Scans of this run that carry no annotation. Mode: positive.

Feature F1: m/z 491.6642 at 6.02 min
[
334.1016;100,
149.0616;66,
105.0350;43,
475.1146;29,
335.1043;13,
371.0862;13,
215.0260;12,
389.0972;10,
285.0685;10,
476.1178;9
]

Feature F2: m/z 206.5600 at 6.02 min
[
197.0148;100,
105.0354;87,
179.0033;41,
95.0497;20,
77.0402;12,
160.9933;9,
150.9863;8,
168.9971;7,
106.0372;7,
117.0033;6
]

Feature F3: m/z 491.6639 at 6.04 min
[
334.1014;100,
149.0615;67,
105.0349;43,
475.1139;28,
215.0256;13,
335.1043;13,
371.0860;12,
285.0686;11,
389.0967;10,
476.1173;9
]

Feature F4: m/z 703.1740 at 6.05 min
[
407.0628;100,
409.0608;31,
408.0660;20,
389.0517;17,
285.0675;5,
149.0617;5,
410.0641;4,
267.0586;4,
391.0490;4,
390.0559;4
]

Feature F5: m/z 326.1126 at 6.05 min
[
149.0615;100,
105.0345;78,
150.0652;15,
199.0489;11,
215.0248;8,
106.0386;7,
181.0361;6,
200.0494;6,
163.0760;5,
179.0065;5
]

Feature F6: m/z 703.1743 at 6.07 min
[
407.0623;100,
408.0650;28,
409.0608;28,
389.0507;21,
365.1397;6,
149.0612;6,
285.0664;5,
391.0491;5,
215.0260;4,
410.0650;4
]

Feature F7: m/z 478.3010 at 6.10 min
[
306.2830;100,
307.2867;26,
407.0617;21,
215.0277;7,
149.0623;5,
308.2869;3,
389.0563;3,
285.0652;3,
184.0748;3,
408.0624;3
]

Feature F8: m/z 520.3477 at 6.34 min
[
184.0760;100,
104.1088;30,
520.3465;16,
215.0231;8,
105.0350;7,
329.2083;7,
407.0591;7,
149.0581;7,
258.1118;6,
267.0540;5
]

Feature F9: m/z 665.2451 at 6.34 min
[
351.1256;100,
337.1094;83,
352.1292;22,
338.1149;14,
523.4767;4,
337.2818;3,
353.1365;2,
339.1187;2
]

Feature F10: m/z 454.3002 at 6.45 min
[
313.2784;100,
314.2843;18,
282.2838;16,
149.0611;6,
197.0152;4,
105.0340;4,
285.0742;3,
155.0116;3,
239.2378;3,
283.2875;3
]

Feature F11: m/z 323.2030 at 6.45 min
[
137.0017;100,
109.0059;14,
155.0121;14,
215.0235;9,
197.0151;7,
131.0041;4,
179.0069;3
]

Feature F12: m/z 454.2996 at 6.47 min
[
313.2786;100,
282.2842;23,
314.2817;16,
155.0134;5,
149.0615;4,
105.0353;4,
239.2411;3,
283.2807;3,
215.0262;3,
315.2827;3
]

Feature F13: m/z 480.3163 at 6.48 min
[
308.3001;100,
407.0666;25,
309.3016;24,
149.0631;10,
215.0247;10,
285.0700;8,
197.0144;6,
408.0667;6,
339.2944;5,
371.0883;4
]

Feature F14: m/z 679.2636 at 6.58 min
[
337.1099;100,
365.1413;65,
338.1129;21,
366.1444;16,
339.1146;2
]

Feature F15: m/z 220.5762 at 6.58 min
[
215.0267;100,
105.0348;63,
197.0158;55,
179.0023;41,
160.9926;15,
106.0407;10,
95.0487;8,
216.0283;8,
219.0174;6,
198.0192;5
]

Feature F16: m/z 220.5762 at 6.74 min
[
215.0254;100,
105.0357;91,
197.0157;62,
179.0028;29,
150.9864;14,
160.9944;14,
77.0403;13,
95.0508;13,
216.0283;8,
106.0440;5
]

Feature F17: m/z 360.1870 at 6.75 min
[
163.0777;100,
105.0350;95,
215.0257;11,
164.0811;9,
197.0146;8,
106.0380;6,
179.0036;4
]

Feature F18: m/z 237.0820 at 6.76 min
[
105.0348;100,
215.0262;54,
197.0140;45,
179.0034;30,
149.0130;20,
106.0388;15,
95.0498;12,
167.0233;12,
150.9866;11,
131.0021;11
]

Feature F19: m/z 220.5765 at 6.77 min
[
105.0364;100,
215.0245;92,
197.0146;77,
179.0030;52,
95.0501;20,
77.0409;16,
160.9939;16,
150.9863;14,
106.0398;9,
216.0311;8
]

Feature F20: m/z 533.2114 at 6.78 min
[
163.0778;100,
503.1472;85,
105.0351;72,
362.1336;71,
399.1179;54,
301.1146;34,
504.1513;26,
521.1578;25,
215.0254;16,
363.1372;11
]

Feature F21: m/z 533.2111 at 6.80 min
[
163.0777;100,
105.0350;89,
503.1460;84,
362.1339;78,
399.1174;64,
521.1559;33,
504.1502;27,
301.1139;27,
215.0254;16,
381.1081;14
]

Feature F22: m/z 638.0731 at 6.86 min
[
133.0870;100,
165.0923;72,
247.2098;50,
427.3630;50,
177.1133;46,
89.0615;46,
337.2081;42,
144.0779;40,
166.0928;31,
291.2355;30
]

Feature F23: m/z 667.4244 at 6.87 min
[
523.4839;100,
177.1152;71,
133.0878;61,
337.1100;57,
144.0792;55,
247.2090;49,
524.4872;45,
89.0619;45,
452.2446;37,
407.2103;35
]

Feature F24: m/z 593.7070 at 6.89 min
[
133.0876;100,
89.0609;67,
247.2099;66,
177.1141;60,
407.2118;47,
451.2354;39,
144.0806;35,
495.2648;33,
121.0653;32,
166.0925;27
]

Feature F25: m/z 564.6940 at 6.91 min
[
133.0881;100,
451.2388;74,
247.2081;70,
89.0605;64,
407.2090;63,
177.1158;50,
121.0669;49,
561.4094;44,
495.2649;35,
144.0796;33
]

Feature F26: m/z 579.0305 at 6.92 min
[
133.0878;100,
177.1143;68,
89.0612;67,
407.2094;60,
247.2103;59,
166.0923;51,
144.0788;46,
365.1454;38,
451.2353;38,
495.2697;35
]

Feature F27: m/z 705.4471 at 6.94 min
[
705.4396;100,
133.0882;13,
365.1430;11,
247.2107;9,
702.4319;8,
89.0616;7,
177.1160;7,
702.9335;6,
291.2376;6,
451.2393;4
]

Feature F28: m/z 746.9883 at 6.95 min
[
133.0885;100,
247.2099;68,
89.0618;55,
177.1149;53,
291.2380;48,
144.0798;36,
451.2412;25,
121.0672;23,
221.1423;22,
407.2145;21
]

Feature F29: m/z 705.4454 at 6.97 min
[
705.4424;100,
365.1449;15,
133.0890;10,
247.2106;8,
702.9359;7,
702.4338;6,
177.1165;6,
291.2407;5,
89.0620;5,
166.0941;5
]

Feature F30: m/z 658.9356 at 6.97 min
[
133.0891;100,
247.2112;69,
89.0612;52,
177.1150;48,
291.2386;46,
166.0950;40,
451.2406;36,
121.0673;34,
407.2138;27,
144.0809;27
]

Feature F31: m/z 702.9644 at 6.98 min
[
133.0888;100,
365.1441;81,
247.2114;76,
177.1160;64,
89.0623;61,
291.2395;44,
144.0798;34,
451.2411;34,
166.0944;33,
407.0673;29
]

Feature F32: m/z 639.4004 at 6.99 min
[
639.3985;100,
636.3874;11,
636.8901;9,
133.0882;9,
247.2108;6,
89.0619;5,
177.1150;5,
637.3920;4,
451.2372;4,
144.0797;3
]

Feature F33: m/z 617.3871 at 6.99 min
[
617.3846;100,
614.3751;11,
133.0885;9,
247.2108;7,
614.8774;7,
540.0156;6,
615.3813;5,
89.0621;5,
177.1160;5,
121.0661;4
]

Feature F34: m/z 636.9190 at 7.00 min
[
133.0886;100,
247.2100;60,
177.1154;58,
89.0621;56,
166.0928;33,
291.2392;31,
451.2388;29,
144.0794;27,
121.0660;27,
495.2688;21
]

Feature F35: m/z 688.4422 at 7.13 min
[
688.4407;100,
133.0863;9,
177.1131;7,
685.4323;7,
89.0613;7,
144.0782;5,
685.9331;4,
333.1912;4,
166.0911;3,
289.1658;3
]

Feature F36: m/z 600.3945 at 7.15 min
[
600.3921;100,
597.3849;10,
133.0884;7,
597.8865;6,
89.0617;5,
177.1154;4,
144.0795;4,
333.1955;3,
598.3854;3,
283.2690;2
]

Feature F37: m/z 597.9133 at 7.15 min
[
133.0886;100,
89.0619;89,
595.3957;76,
177.1153;62,
144.0798;46,
333.1946;38,
596.3990;30,
166.0937;29,
283.2689;27,
377.2209;25
]

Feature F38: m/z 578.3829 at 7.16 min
[
578.3788;100,
575.3705;12,
575.8713;8,
133.0883;7,
89.0617;5,
177.1149;4,
144.0803;4,
575.4236;3,
576.3708;3,
333.1940;3
]

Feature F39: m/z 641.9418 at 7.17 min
[
357.2393;100,
375.2494;64,
339.2282;52,
639.5035;29,
358.2440;25,
133.0887;19,
639.4211;19,
89.0618;14,
340.2337;14,
640.4283;12
]

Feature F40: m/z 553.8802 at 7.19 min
[
133.0867;100,
551.3615;82,
89.0605;67,
177.1134;64,
552.3657;30,
333.1925;29,
144.0783;27,
166.0909;21,
289.1635;21,
377.2170;17
]

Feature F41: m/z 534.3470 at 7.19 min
[
534.3455;100,
531.3933;12,
531.3379;10,
133.0865;9,
89.0610;6,
531.8362;6,
532.3989;5,
177.1136;4,
532.3408;4,
333.1915;3
]

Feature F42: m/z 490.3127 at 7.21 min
[
490.3120;100,
487.3595;39,
487.3044;29,
487.8059;18,
488.3624;16,
133.0862;13,
89.0604;8,
488.3068;7,
165.0901;7,
177.1112;5
]

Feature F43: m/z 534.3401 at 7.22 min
[
534.3384;100,
531.3865;45,
532.3862;20,
531.3320;14,
531.8339;13,
532.3346;6,
89.0602;6,
177.1123;5,
133.0859;5,
144.0761;4
]

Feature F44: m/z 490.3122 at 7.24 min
[
487.3607;100,
488.3642;44,
490.3112;38,
165.0901;14,
487.3062;13,
487.8027;8,
133.0860;5,
89.0599;4,
488.3089;4,
333.1869;3
]

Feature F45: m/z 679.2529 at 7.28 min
[
365.1346;100,
337.1039;50,
366.1373;23,
338.1069;9,
677.4442;7,
367.1446;3
]

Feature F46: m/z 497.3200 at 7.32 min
[
497.3199;100,
494.8121;20,
494.3091;15,
133.0861;10,
89.0595;9,
289.1613;5,
472.2945;4,
179.0034;3
]

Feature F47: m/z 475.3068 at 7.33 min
[
473.3451;100,
475.3069;80,
472.3017;21,
472.8001;9,
133.0845;7,
144.0779;6,
89.0602;5,
303.1098;4,
473.2558;3,
124.0804;3
]

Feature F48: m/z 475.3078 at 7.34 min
[
473.3446;100,
475.3062;27,
472.3000;12,
472.7992;5,
89.0600;3,
473.2460;2
]

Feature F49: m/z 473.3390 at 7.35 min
[
473.3442;100,
133.0842;3,
89.0591;3,
285.0647;2,
177.1081;2,
337.1035;2,
215.0252;1
]

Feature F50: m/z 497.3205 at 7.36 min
[
497.3210;100,
89.0603;17,
494.3138;16,
494.8133;14,
133.0853;13,
495.3184;9,
177.1066;6,
472.2837;6,
251.0792;5
]

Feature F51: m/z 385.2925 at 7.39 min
[
385.2924;100,
207.0508;5,
149.0607;4,
251.0768;4,
161.0663;4,
215.0208;3,
362.2280;3,
277.0942;3,
105.0330;3,
233.0645;3
]

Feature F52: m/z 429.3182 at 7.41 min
[
429.3197;100,
149.0569;9,
215.0253;6,
105.0322;6,
133.0846;5,
285.0648;5,
407.0552;5,
197.0123;5,
334.0986;4
]

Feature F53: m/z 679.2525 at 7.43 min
[
365.1357;100,
677.4455;59,
337.1044;48,
366.1392;25,
338.1072;10,
367.1450;3,
184.0742;2
]

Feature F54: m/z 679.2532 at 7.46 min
[
365.1355;100,
677.4454;50,
337.1047;50,
366.1392;24,
338.1085;8,
445.2323;3,
184.0722;3
]

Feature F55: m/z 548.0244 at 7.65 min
[
337.1054;100,
545.4039;76,
546.4066;27,
338.1062;14,
144.0765;8,
233.0767;8,
333.1889;7,
133.0849;7,
546.3451;5,
89.0593;4
]

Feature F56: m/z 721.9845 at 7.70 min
[
133.0867;100,
184.0734;78,
89.0606;63,
144.0759;63,
177.1109;40,
188.1021;30,
166.0900;24,
377.2128;20,
337.1047;16,
210.1182;14
]

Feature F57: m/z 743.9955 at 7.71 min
[
133.0825;100,
177.1104;100,
184.0721;65,
89.0598;63,
337.1040;53,
166.0896;50,
144.0752;44,
117.0940;35,
333.1958;35
]

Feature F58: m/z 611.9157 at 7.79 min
[
133.0861;100,
89.0591;83,
177.1117;67,
166.0905;36,
609.3377;34,
144.0751;32,
377.2105;31,
270.3151;30,
333.1844;27,
188.1013;20
]

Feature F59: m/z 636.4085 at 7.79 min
[
636.4061;100,
633.4565;34,
634.4554;16,
133.0842;8,
144.0775;6,
89.0604;6,
337.1096;3,
177.1124;2,
634.4006;2,
333.1859;2
]

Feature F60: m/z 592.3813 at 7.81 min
[
592.3813;100,
589.4274;23,
590.4330;9,
133.0851;6,
177.1113;4,
333.1869;3,
89.0599;3,
166.0903;3,
221.1377;3,
377.2155;3
]

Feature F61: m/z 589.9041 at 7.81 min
[
133.0845;100,
89.0591;65,
177.1108;40,
166.0874;36,
337.1049;33,
377.2103;26,
221.1404;25,
333.1857;23,
144.0763;19,
365.1475;18
]

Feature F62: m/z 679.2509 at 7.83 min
[
365.1353;100,
337.1043;45,
366.1388;20,
338.1082;9,
677.4805;5,
367.1402;2,
184.0727;2
]

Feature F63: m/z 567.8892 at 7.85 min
[
133.0856;100,
89.0585;65,
177.1078;61,
144.0759;48,
333.1852;46,
394.4006;35,
221.1383;33,
337.1043;29,
90.0634;26,
395.4005;20
]

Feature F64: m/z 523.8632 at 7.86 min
[
133.0856;100,
144.0784;93,
89.0608;67,
333.1841;44,
177.1108;42,
377.2135;36,
337.1094;25,
419.2256;24,
375.1982;23,
521.3309;21
]

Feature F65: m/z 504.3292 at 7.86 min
[
504.3282;100,
501.3778;40,
502.3788;25,
89.0599;9,
501.3180;6,
501.8163;6,
133.0841;5,
177.1109;4,
502.3090;4,
377.2155;4
]

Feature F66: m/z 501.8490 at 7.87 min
[
133.0859;100,
85.1012;92,
89.0578;86,
177.1100;84,
144.0753;57,
333.1807;55
]

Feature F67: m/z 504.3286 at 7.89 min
[
504.3271;100,
501.3763;91,
502.3800;37,
501.3181;17,
502.3289;16,
133.0864;11,
89.0595;10,
501.8239;8,
177.1124;8,
289.1597;8
]

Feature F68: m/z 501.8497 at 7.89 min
[
133.0856;100,
89.0608;40
]

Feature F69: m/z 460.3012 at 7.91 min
[
457.3504;100,
460.3042;43,
458.3530;40,
457.2939;11,
457.7964;5
]

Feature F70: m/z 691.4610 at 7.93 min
[
184.0717;100,
691.4624;87,
552.5319;18,
553.5399;9,
337.1074;9
]

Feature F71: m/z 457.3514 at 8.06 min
[
457.3501;100,
455.3506;20,
421.3442;12,
149.0604;8,
422.3522;5,
439.3582;4
]

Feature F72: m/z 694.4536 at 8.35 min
[
694.4500;100,
691.4943;26,
552.5391;16,
337.1049;13,
144.0752;10,
133.0840;9,
692.5030;9,
553.5396;6,
184.0770;6,
89.0606;4
]

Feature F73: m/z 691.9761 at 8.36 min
[
184.0728;100,
552.5325;35,
133.0851;19,
177.1133;11,
337.1060;11,
553.5397;9,
265.1639;6
]

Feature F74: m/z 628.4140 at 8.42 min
[
628.4114;100,
133.0862;8,
144.0769;6,
89.0607;4,
337.1036;4,
177.1095;4,
625.0388;2
]

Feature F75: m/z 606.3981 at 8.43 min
[
606.3969;100,
603.4481;10,
365.1371;8,
337.1034;7,
604.4503;6,
144.0776;5,
366.1371;4,
133.0850;4,
89.0589;4,
177.1190;4
]

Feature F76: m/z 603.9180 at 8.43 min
[
365.1361;100,
133.0856;60,
89.0603;35,
337.1003;25,
166.0925;23,
177.1149;21,
261.1097;19,
333.1906;18
]

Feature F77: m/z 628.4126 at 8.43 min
[
628.4114;100,
144.0770;12,
337.1013;8,
177.1104;6,
133.0846;5
]

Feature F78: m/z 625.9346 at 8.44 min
[
623.0325;100,
622.0326;27,
624.0337;18,
541.0082;8,
540.0060;7,
559.0165;3,
478.9888;3,
133.0832;3,
475.9942;3,
331.9549;3
]

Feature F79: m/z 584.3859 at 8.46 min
[
584.3851;100,
133.0840;6,
337.1061;6,
189.1124;5,
144.0770;5,
166.0891;5,
267.1593;4,
89.0601;3,
421.2376;3
]

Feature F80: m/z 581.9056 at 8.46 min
[
133.0868;100,
144.0779;85,
177.1101;74,
337.1008;63,
89.0598;54,
333.1891;51
]

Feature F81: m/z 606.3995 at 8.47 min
[
606.4000;100,
365.1331;18,
337.1060;15,
603.4485;11,
133.0854;9,
261.1086;8,
366.1426;8,
166.0923;8,
293.1377;6
]

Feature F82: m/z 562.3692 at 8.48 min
[
562.3687;100,
337.1037;11,
559.4156;11,
133.0855;5,
144.0784;5,
560.4083;4,
560.1401;4,
89.0594;4,
559.3547;4
]

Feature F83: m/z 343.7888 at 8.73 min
[
105.0335;100,
163.0751;96,
184.0709;11,
106.0389;10,
264.2617;8,
164.0770;8,
95.0477;5,
165.0826;5,
341.2317;5
]

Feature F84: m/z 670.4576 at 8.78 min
[
670.4572;100,
650.6088;19,
280.2645;17,
337.1098;15,
298.2727;9,
651.6114;8,
632.6047;8,
262.2543;7,
299.2784;6,
263.2479;6
]

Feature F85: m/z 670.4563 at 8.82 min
[
670.4568;100,
280.2608;10,
650.6039;9,
298.2759;7,
337.1040;6,
262.2555;5,
370.3582;5,
389.2497;5,
447.2871;4,
651.6149;4
]

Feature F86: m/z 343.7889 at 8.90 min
[
163.0742;100,
105.0333;83,
164.0780;12,
264.2740;8,
106.0371;8,
184.0745;7,
86.0955;4
]

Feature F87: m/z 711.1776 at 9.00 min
[
365.1357;100,
366.1392;88,
708.4686;41,
538.5195;34,
708.9672;28,
117.0907;23,
337.1035;21,
108.0850;19,
709.4680;17,
367.1407;15
]

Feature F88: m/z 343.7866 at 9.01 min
[
105.0330;100,
163.0748;94,
164.0800;14,
106.0368;13,
184.0730;10,
264.2706;5
]

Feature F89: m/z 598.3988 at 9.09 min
[
598.3986;100,
337.1052;10,
595.5308;8,
264.2670;8
]

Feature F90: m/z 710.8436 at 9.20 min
[
365.1357;100,
366.1401;39,
538.5215;26,
117.0895;23,
157.1221;13,
108.0866;13,
175.1313;11,
137.1057;10,
539.5242;9,
523.4745;8
]

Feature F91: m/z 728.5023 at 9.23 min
[
728.5008;100,
184.0723;81,
725.4981;80,
725.8336;72,
726.1685;63,
726.5026;31,
726.8340;11,
185.0750;7,
117.0897;7,
447.2926;6
]

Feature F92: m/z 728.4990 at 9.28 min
[
725.8342;100,
184.0720;85,
725.4993;77,
726.1685;61,
728.5012;47,
726.5060;37,
337.1029;15,
726.8332;8,
505.3340;4,
389.2527;4
]

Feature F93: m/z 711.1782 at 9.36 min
[
365.1360;100,
366.1373;65,
538.5182;36,
175.1333;28,
117.0912;26,
87.0453;23,
115.0737;22,
694.6351;21,
233.1728;20,
108.0855;20
]

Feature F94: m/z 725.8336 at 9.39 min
[
725.8352;100,
184.0717;21,
467.3081;11,
438.2908;10,
679.4608;8,
409.2698;8,
505.3315;6,
117.0909;6,
447.2972;6,
467.8140;6
]

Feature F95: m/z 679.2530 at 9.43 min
[
365.1352;100,
337.1040;46,
366.1384;25,
537.4883;24,
538.4915;12,
338.1086;7,
367.1397;3,
539.4915;3,
282.2780;2
]

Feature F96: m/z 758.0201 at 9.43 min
[
184.0728;100,
758.0231;83,
389.2519;5,
563.3732;5,
445.2314;4,
185.0791;4,
117.0901;4,
447.2896;3,
679.4743;3,
125.0000;3
]

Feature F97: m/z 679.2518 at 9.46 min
[
365.1354;100,
337.1040;46,
537.4895;24,
366.1380;21,
338.1072;9,
538.4911;9,
367.1426;3,
282.2769;2
]

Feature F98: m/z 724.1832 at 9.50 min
[
447.2938;100,
117.0909;95,
184.0732;94,
438.2864;87,
467.3035;87,
621.4222;77,
679.4526;76,
409.2631;75,
313.1968;73,
563.3776;65
]

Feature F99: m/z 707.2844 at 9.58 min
[
184.0726;100,
365.1357;45,
366.1395;11,
185.0749;7,
117.0906;4,
108.0852;4,
564.5054;3,
124.9992;2,
367.1414;2,
87.0453;2
]

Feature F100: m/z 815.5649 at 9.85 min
[
815.5650;100,
117.0910;8,
447.2932;8,
505.3359;7,
563.3771;5,
737.5068;5,
621.4197;5,
233.1742;4,
157.1015;4,
795.5422;4
]

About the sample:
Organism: Homo sapiens
Acquired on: maXis
Preparation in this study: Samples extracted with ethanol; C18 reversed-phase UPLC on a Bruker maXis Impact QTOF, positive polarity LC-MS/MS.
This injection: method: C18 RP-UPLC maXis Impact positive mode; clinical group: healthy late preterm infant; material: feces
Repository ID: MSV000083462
